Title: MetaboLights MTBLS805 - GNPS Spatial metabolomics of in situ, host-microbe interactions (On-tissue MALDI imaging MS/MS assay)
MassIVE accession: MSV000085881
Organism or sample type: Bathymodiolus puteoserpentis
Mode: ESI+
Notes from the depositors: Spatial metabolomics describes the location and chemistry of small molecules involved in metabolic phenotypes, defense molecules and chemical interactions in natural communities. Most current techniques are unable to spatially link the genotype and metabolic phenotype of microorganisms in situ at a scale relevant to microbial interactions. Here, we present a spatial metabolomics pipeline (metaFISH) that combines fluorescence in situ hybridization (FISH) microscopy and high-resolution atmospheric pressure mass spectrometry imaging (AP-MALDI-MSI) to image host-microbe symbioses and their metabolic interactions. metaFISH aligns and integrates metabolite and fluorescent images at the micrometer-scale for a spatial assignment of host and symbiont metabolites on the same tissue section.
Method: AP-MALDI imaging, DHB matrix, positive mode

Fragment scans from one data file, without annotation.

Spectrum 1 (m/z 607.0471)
strong (>30%): 335.0132 471.0295 607.0453
medium (5-30%): 107.8615 150.1718 167.9064 179.0336 194.9426 198.9978 207.0279 235.2052 242.7338 250.8711 272.7683 293.3485 300.0547 336.3107 365.7646 387.8723 396.3546 407.2768 422.3806 474.4215 476.3583 499.3679 499.6751 545.9067 603.0236

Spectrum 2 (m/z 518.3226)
strong (>30%): 104.1078 459.2476 518.3208
medium (5-30%): 117.9225 146.9823 152.8208 159.9585 186.0533 206.0002 227.2615 240.2497 245.8888 280.2628 289.7336 291.3532 294.8932 311.9237 321.9913 336.2722 341.2305 357.4258 413.1459 474.2227 474.7007 495.5659 501.5464 509.5539
weak (<5%): 225.7723

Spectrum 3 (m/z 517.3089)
strong (>30%): 104.1077 457.2317 517.3083
medium (5-30%): 101.9685 105.1111 106.9821 132.1177 137.8424 143.8359 146.9821 154.2012 154.8878 167.9995 174.9886 175.7970 216.9735 233.9935 245.8622 262.2113 295.2903 311.2579 377.6624 380.9771 390.0962 391.1214 458.2350 459.2472 480.4131

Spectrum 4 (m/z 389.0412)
strong (>30%): 252.9274 389.0408
medium (5-30%): 102.9653 110.9627 113.0726 136.0700 139.8371 150.9310 169.0496 176.7932 182.8563 182.8972 218.9720 234.1915 239.0097 256.9482 263.7911 267.9177 274.1629 279.0178 287.3046 290.0481 295.2071 303.0632 344.1029 368.2372 371.7886 377.2673

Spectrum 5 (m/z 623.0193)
strong (>30%): 487.0029 623.0188
medium (5-30%): 350.9871
weak (<5%): 101.9061 118.0959 119.8817 138.0616 151.1463 193.0224 214.9715 217.2569 237.2512 238.1894 249.7505 249.8346 303.0840 334.7170 347.6548 356.9798 377.9348 386.0533 395.2455 396.4820 440.1765 562.3510 601.9988 614.7099

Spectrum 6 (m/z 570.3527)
strong (>30%): 511.2783 570.3520
medium (5-30%): 100.0253 104.1076 146.9821 257.2759 260.1817 294.1641 395.6911 408.6760 448.8990 450.9633 468.8117 504.6058 511.0900 520.6155 521.2757 544.7287 544.7392 567.0219
weak (<5%): 183.1272 209.1115

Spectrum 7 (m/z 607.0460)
strong (>30%): 335.0134 471.0292 607.0453
medium (5-30%): 198.9978
weak (<5%): 101.0835 102.9580 106.8866 121.0566 139.1480 162.1979 175.8074 221.2225 238.2951 245.0564 254.2900 254.3178 259.0593 291.1836 307.6996 351.9959 371.1993 381.8611 393.3773 398.1690 495.6039 542.7248 545.9654 600.6093

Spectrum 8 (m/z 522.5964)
strong (>30%): 522.5961
medium (5-30%): 103.8706 104.1078 120.9695 128.0442 131.0338 132.1173 152.0013 158.9734 159.1575 184.0734 194.0089 200.1664 206.0882 207.1574 222.9332 228.1537 228.8454 255.1255 265.9187 362.6506 366.4041 370.3461 377.8912 383.2392 446.7380 496.5322 499.6912

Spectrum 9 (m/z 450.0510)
strong (>30%): 159.0055 313.0313 450.0505
medium (5-30%): 124.8830 160.0089 295.0208 314.0348 355.3468
weak (<5%): 111.0525 112.0412 136.0042 145.1753 206.0107 221.9324 278.1780 289.3040 302.1858 304.3372 344.3740 349.9912 363.8451 380.3191 421.6847 421.7115

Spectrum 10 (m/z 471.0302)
strong (>30%): 198.9979 335.0133 471.0293
weak (<5%): 197.9902 242.2198 336.0165 337.7961 362.3475 425.2745

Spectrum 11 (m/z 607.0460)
strong (>30%): 198.9978 335.0133 471.0293 607.0453
medium (5-30%): 197.9901 470.0211
weak (<5%): 115.9333 149.9078 160.1436 201.1835 205.2454 205.8629 298.7804 318.0110 334.0055 340.1382 374.4177 378.8272 400.8434 516.4897 532.7452 534.5923 540.4720 580.9903

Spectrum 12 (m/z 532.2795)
strong (>30%): 532.2792
medium (5-30%): 104.1077 107.0074 109.1166 109.1332 264.8725 315.0063 315.8216 355.7446 358.0616 363.3027 379.7061 382.3295 417.9972 430.4747 473.2053 491.1769 495.1215 504.1930
weak (<5%): 129.0816 140.9620 154.0313 156.8752 162.9851 188.1701 227.1450 295.0682 306.7740

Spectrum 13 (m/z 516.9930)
strong (>30%): 104.1079 457.2325 458.2356
medium (5-30%): 146.9825 311.2582 380.9769
weak (<5%): 113.0380 119.9991 129.9532 185.9577 214.9817 228.7619 230.9458 275.2193 299.8993 306.0950 335.2614 351.6961 363.1432 391.1694 440.4337 444.3162 461.2583 463.0648 478.4268 486.4845 491.2703 509.3655

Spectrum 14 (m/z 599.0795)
strong (>30%): 463.0630 599.0787
medium (5-30%): 159.0056 173.0212 309.0363 327.0467 449.0468
weak (<5%): 102.8559 113.8897 120.9220 130.9358 162.8993 164.9682 173.9777 185.2150 194.7711 220.1124 244.7398 249.9577 278.2380 279.0931 279.2454 349.1552 460.0340 527.0778 533.3251

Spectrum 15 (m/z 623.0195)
strong (>30%): 350.9872 487.0030 623.0187
medium (5-30%): 140.0687 214.9717 238.2043 483.2082 486.4370 569.2177
weak (<5%): 115.1424 128.8399 148.0980 199.7769 214.1013 240.0722 291.2815 321.8383 324.7840 346.6803 387.8856 390.1756 446.1447 447.3324 466.9230 522.3091 555.2862 567.0309 571.4465

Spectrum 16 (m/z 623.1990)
strong (>30%): 350.9871 487.0030
medium (5-30%): 102.9739 104.1077 120.1336 140.0687 142.1732 148.1294 184.0734 214.9716 230.8653 238.1859 238.1886 266.1450 289.2281 314.1217 353.6870 367.2202 379.2635 409.3932 432.2550 476.5695 491.1980 501.4492 540.8000 543.1669 561.5043 610.6990

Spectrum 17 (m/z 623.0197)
strong (>30%): 487.0027 623.0186
medium (5-30%): 214.9718 238.1723 350.9870 571.0119
weak (<5%): 122.0759 141.8860 162.0506 179.1567 196.8920 201.0464 204.1608 220.1055 220.2718 220.9015 254.2287 351.9903 359.4381 401.1233 446.0798 464.1643 465.0414 528.6635 536.4323 555.4120 562.3806 595.3868

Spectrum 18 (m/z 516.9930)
strong (>30%): 104.1077 457.2316
medium (5-30%): 117.1159 146.9823 181.8784 210.9872 231.1826 311.2576 311.8864 366.9613 380.9769 392.3912 458.2353 464.9587 477.3403 493.0630 498.8217 516.9923
weak (<5%): 107.9386 122.0245 147.9359 174.8529 187.8502 310.7117 313.3462 318.9753 343.9606 377.1466

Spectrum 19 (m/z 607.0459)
strong (>30%): 198.9978 335.0131 471.0292 607.0449
medium (5-30%): 174.1514 197.9898 242.0781 391.6669 442.8687 470.0214 529.2476 589.1822
weak (<5%): 107.1293 114.8654 118.1249 141.8143 145.9529 192.1759 219.2216 231.7543 277.1980 291.8949 309.9782 332.1464 361.3088 386.0837

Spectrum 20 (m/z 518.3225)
strong (>30%): 104.1077 459.2475 518.3211
medium (5-30%): 146.9822 156.8699 222.2415 458.2353 460.2513
weak (<5%): 112.9881 114.0942 132.8905 144.1240 177.0546 178.0833 182.0876 188.9980 215.1665 222.9287 232.9216 264.2041 280.8354 281.9352 285.0948 287.2183 392.6689 422.7575 463.1006 467.4020

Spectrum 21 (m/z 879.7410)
strong (>30%): 879.7396
medium (5-30%): 116.9180 117.9912 120.9313 153.8411 183.8585 185.8853 202.0963 229.9043 234.8697 237.0706 237.0744 237.0772 278.1624 326.3367 330.1564 402.1000 412.1880 438.8269 440.1261 448.9984 455.7662 456.3161 491.2192 541.4182 569.4528 629.7238 698.1255

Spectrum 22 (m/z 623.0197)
strong (>30%): 350.9872
medium (5-30%): 214.9716 487.0029 623.0178
weak (<5%): 102.0007 198.8577 203.8508 206.1165 217.9071 238.1769 257.1183 257.2997 291.2010 336.0162 336.9104 343.0086 343.1914 370.6855 382.0972 410.2181 442.1731 491.6734 493.5265 501.1313 519.4745 525.6483 546.0745 556.8881

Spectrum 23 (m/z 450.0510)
strong (>30%): 159.0055 313.0312 450.0506
medium (5-30%): 102.9263 116.1079 122.0755 128.8926 157.8207 177.0158 215.1331 231.2643 247.2055 268.9128 272.1984 274.6962 295.0207 306.0383 314.0349 318.2156 346.9995 355.3026 357.3995 363.9391 383.4456 394.7661 401.9774 431.7922 440.0770

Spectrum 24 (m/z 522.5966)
strong (>30%): 522.5961
medium (5-30%): 104.1077 108.8607 118.1323 130.8525 143.1485 155.8710 158.8004 162.8606 166.0884 172.9993 177.9658 184.0734 191.0656 194.0974 235.7536 281.7770 309.7475 354.3586 359.0905 396.8068 399.2712 405.3286 440.3563

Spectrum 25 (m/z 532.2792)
strong (>30%): 104.1076 532.2787
medium (5-30%): 162.9560 473.2052 473.2267
weak (<5%): 122.0847 130.9786 158.1686 158.8135 185.0200 282.7702 289.2098 301.1014 311.7528 316.9384 327.9799 339.3338 371.3503 380.0503 390.1694 429.0695 460.5240 468.3414 485.8296

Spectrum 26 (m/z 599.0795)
strong (>30%): 159.0055 463.0626 599.0784
medium (5-30%): 103.8487 128.8465 173.0210 217.9205 230.2716 250.9537 269.2303 287.1772 313.0311 326.8636 327.0469 327.9149 400.3651 405.8799 408.9236 423.0782 424.0548 449.0468 462.0328 499.9157 544.7834 547.5457 568.5837 575.5311 583.5497

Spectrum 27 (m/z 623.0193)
strong (>30%): 350.9871 487.0031 623.0189
medium (5-30%): 214.9717 238.1874
weak (<5%): 112.9299 114.9338 124.9576 125.9191 158.0816 164.9713 168.0199 191.1549 195.8915 214.2555 232.7637 283.7283 316.1465 341.8501 371.9008 391.0434 450.7507 467.0769 471.0291 488.0056 499.1391 529.0668 597.3971

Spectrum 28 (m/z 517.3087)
strong (>30%): 104.1077 146.9821 457.2315 458.2348 517.3079
medium (5-30%): 311.2574 380.9763 459.2470 491.2538
weak (<5%): 105.1110 106.8493 166.1898 182.0751 184.0733 230.9453 235.8794 279.9262 297.6752 313.2729 376.8119 401.2824 410.8271 430.0403 432.3248 459.2394 483.5070 512.9924 514.1712

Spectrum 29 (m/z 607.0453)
strong (>30%): 335.0133 471.0291 607.0453
medium (5-30%): 112.0538 123.0484 137.1475 196.9817 197.9899 198.9979 225.0905 244.7878 247.7242 342.3476 362.4428 375.3625 379.1426 407.8875 436.8857 443.7991 458.7389 491.2204
weak (<5%): 113.8603 150.1534 185.1348 188.0420 238.0972 248.0044 257.2018

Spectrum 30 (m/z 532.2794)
strong (>30%): 104.1077 473.2056 532.2788
medium (5-30%): 473.2263
weak (<5%): 106.9298 110.9706 159.8056 171.1765 176.9991 185.0810 196.2266 207.8753 212.8752 242.8341 249.7728 249.8764 257.1668 279.1290 333.3816 349.2341 371.0359 380.3903 435.8210 453.6887 461.9473 463.7344 497.9670

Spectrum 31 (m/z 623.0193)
strong (>30%): 350.9868 487.0023 623.0189
medium (5-30%): 213.9636 214.9715 238.1814 485.9955 568.2761
weak (<5%): 170.7923 180.9470 197.1155 201.8060 210.1167 288.3488 289.7758 353.8597 404.8460 417.1671 461.3481 467.9883 468.2786 491.2448 511.1913 513.4023 528.7057 550.6764 598.3769 619.4405

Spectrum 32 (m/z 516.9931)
strong (>30%): 104.1077 457.2317
medium (5-30%): 134.0881 146.9822 170.1100 174.1614 196.1710 202.0989 211.1201 222.0331 230.9455 254.7156 256.0610 264.0351 266.7090 271.2192 273.7875 311.2579 316.1222 346.8417 362.9576 385.1407 403.7695 405.1582 412.9273 416.9361 423.2073 458.2351

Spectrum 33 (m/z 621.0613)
strong (>30%): 621.0603
medium (5-30%): 118.0852 129.9610 146.9215 153.1721 237.7762 238.2081 304.3019 316.9619 335.0133 336.8541 349.0291 395.1428 410.6787 441.1079 441.4991 465.8161 466.7733 469.0296 471.0283 485.0448 493.1029 493.1948 540.7491 579.0981 593.4257 595.1542 616.2402

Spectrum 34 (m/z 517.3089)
strong (>30%): 104.1077 457.2316 458.2348 517.3081
medium (5-30%): 105.1112 107.0960 121.9195 133.1449 146.9822 147.8873 230.9455 254.7243 265.9779 311.2580 329.6548 370.4481 380.9763 404.4172 441.2220 454.1817 459.2472 467.7236 469.4115
weak (<5%): 276.9215 294.0210 318.6534 358.1857 366.0175

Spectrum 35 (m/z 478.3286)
strong (>30%): 478.3280
medium (5-30%): 206.0552
weak (<5%): 124.8984 151.0896 164.0196 185.0397 228.2550 245.8045 271.7980 280.2453 282.0821 289.7770 290.9144 299.9942 314.1385 336.0412 347.0745 348.2910 366.9568 412.9081 419.2546 424.2488 429.1105 431.3101 442.0289 452.0130 454.3861 469.9223

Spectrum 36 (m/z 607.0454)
strong (>30%): 198.9978 335.0132 471.0288
medium (5-30%): 470.0210 607.0450
weak (<5%): 117.8728 118.1218 122.1608 186.2016 197.9898 212.0921 221.8427 250.7723 256.9544 258.0949 267.7152 295.6943 316.8948 336.0164 368.8253 422.4570 426.3517 441.8953 491.2535 491.2625 491.4018 534.2766 570.8015

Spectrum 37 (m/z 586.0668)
strong (>30%): 159.0055 313.0312 449.0469 586.0663
medium (5-30%): 104.1076 112.9262 132.9211 137.9682 140.8890 206.8057 290.3489 291.3567 295.0208 312.0236 327.9309 336.1414 419.9618 426.7655 450.0501 451.5376 464.8101 488.9418 491.9719 507.4828 527.2523 527.2726 527.6391 572.0854

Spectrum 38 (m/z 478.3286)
strong (>30%): 478.3284
medium (5-30%): 206.0553
weak (<5%): 106.1207 109.0202 111.9460 113.0165 139.8767 145.0998 155.0860 166.9632 191.0539 192.1139 200.0183 203.9144 227.0208 259.8244 293.2784 310.7069 328.1755 334.0464 362.3493 375.0327 403.4159 403.9121 466.7231 470.2413

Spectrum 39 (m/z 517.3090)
strong (>30%): 104.1077 146.9822 457.2317 459.2474 517.3084
medium (5-30%): 105.1110 128.9642 162.8268 194.8964 206.8581 227.2153 228.2379 311.2572 339.0338 345.6619 346.2268 366.9612 377.3977 377.9129 385.6706 395.6983 435.9204 458.2352 461.1955 469.5131 471.9375 476.6852 487.3506

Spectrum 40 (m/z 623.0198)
strong (>30%): 214.9717 350.9871 487.0027 623.0187
medium (5-30%): 172.8508 194.9952 238.1932 271.0995 299.9778 309.2137 330.7878 334.8596 401.3494 450.7010 525.6941 528.3381 531.5262 532.1587 537.8685 575.6351 587.1229 593.5081 619.6797
weak (<5%): 177.0224 185.0448 190.1594 207.8323 207.9410

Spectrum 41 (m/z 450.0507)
strong (>30%): 159.0055
medium (5-30%): 102.0596 108.0580 149.8894 158.1439 160.0089 163.0122 177.0161 199.9419 202.0162 271.0631 295.0206 313.0020 313.0312 350.3314 359.8046 365.1181 369.0858 373.9406 386.1287 390.2651 401.0692 418.9046 425.7180 426.6505 436.4287

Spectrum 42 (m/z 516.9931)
strong (>30%): 104.1077 146.9822 457.2319
medium (5-30%): 230.9454 311.2575 366.9611 458.2349
weak (<5%): 110.9977 128.0662 138.8466 147.8315 177.8311 181.1772 202.1986 232.9549 250.9697 251.1135 282.7848 293.1608 299.8324 337.1023 343.2425 380.9769 408.9460 416.7761 484.9636 491.2602 510.5935

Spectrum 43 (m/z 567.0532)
strong (>30%): 431.0366 567.0526
medium (5-30%): 101.0270 110.9869 115.8849 177.1825 178.8088 223.1496 274.0741 292.1517 295.0208 302.3016 306.2928 313.3249 346.3213 390.9993 399.0067 412.2932 432.0397 483.4499 507.4458 527.3154

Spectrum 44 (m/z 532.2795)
strong (>30%): 532.2790
medium (5-30%): 104.1077 136.8411 219.8862 253.9716 353.1704 359.0715 390.6902 406.4005 466.6541 473.2060 491.1869 511.6102 525.7664
weak (<5%): 113.9264 165.9263 199.8786 243.3082 295.9573 319.7407 319.7838 338.8948 402.9281 439.3073 456.7624 469.8353 510.5712 521.0459

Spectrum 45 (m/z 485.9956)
strong (>30%): 349.0288 350.9872
medium (5-30%): 117.0940 118.9099 176.1723 176.9222 179.9540 198.9978 213.8592 213.9639 214.9718 223.9987 225.1188 232.9634 248.2474 252.9470 278.2699 292.1049 296.1719 308.9147 325.6826 335.0132 348.9709 349.9789 350.0320 396.6684 463.7306 481.5371

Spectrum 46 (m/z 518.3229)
strong (>30%): 104.1077 459.2473 518.3209
weak (<5%): 139.9140 153.8698 155.2049 181.8584 189.1701 198.1974 217.1627 240.9368 261.8091 265.9579 298.7256 304.7097 304.7710 313.2038 322.2714 334.2639 343.6724 344.7096 351.3481 353.8432 400.3286 423.8973 458.2354 461.0724 468.3990

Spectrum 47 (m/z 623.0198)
strong (>30%): 350.9873 487.0031 623.0193
medium (5-30%): 111.8927 112.9235 184.9239 204.1091 237.8377 238.1892 291.2068 291.2108 292.2481 304.9702 320.0690 383.1130 435.1593 474.4499 487.9245 510.0737 521.9436 533.5083 534.9086 539.2036 546.5041 556.3651 557.5698 573.9131 577.7750

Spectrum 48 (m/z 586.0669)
strong (>30%): 159.0055 313.0313 449.0473
medium (5-30%): 104.1078 152.1831 156.8334 176.1497 180.1484 188.9436 243.9028 282.9261 282.9301 295.0209 297.3625 317.6794 323.6825 325.7566 331.6675 342.2513 369.0697 377.8378 389.0421 450.0506 451.4188 458.5081 476.5084 508.7672 586.0670

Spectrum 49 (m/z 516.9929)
strong (>30%): 104.1078 146.9822 457.2319
medium (5-30%): 311.2577 458.2353
weak (<5%): 122.9587 124.9062 125.1207 135.8827 142.8543 161.8523 177.0436 196.8011 197.0292 222.8478 230.9458 238.7862 266.2173 272.2534 283.8552 304.2900 315.7181 328.3152 423.1753 429.4257 438.6638 514.5107

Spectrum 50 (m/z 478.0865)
strong (>30%): 102.0695 103.0127 113.0202 116.9086 121.9653 125.0004 125.9800 129.9564 173.0210 186.1307 206.0553 221.0858 227.0660 245.9510 252.7369 254.8499 261.9619 327.0468 335.3158 419.2548 446.4082 454.1154 478.0818

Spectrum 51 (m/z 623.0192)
strong (>30%): 350.9871 487.0029 623.0189
medium (5-30%): 137.9104 214.9714 238.1818 346.9341 351.9840 449.3189
weak (<5%): 113.8551 128.0245 162.1188 176.1390 191.1081 248.1310 286.7419 310.3775 318.9624 355.0637 363.8631 397.1279 403.4282 449.0211 488.0055 560.5214 589.0517
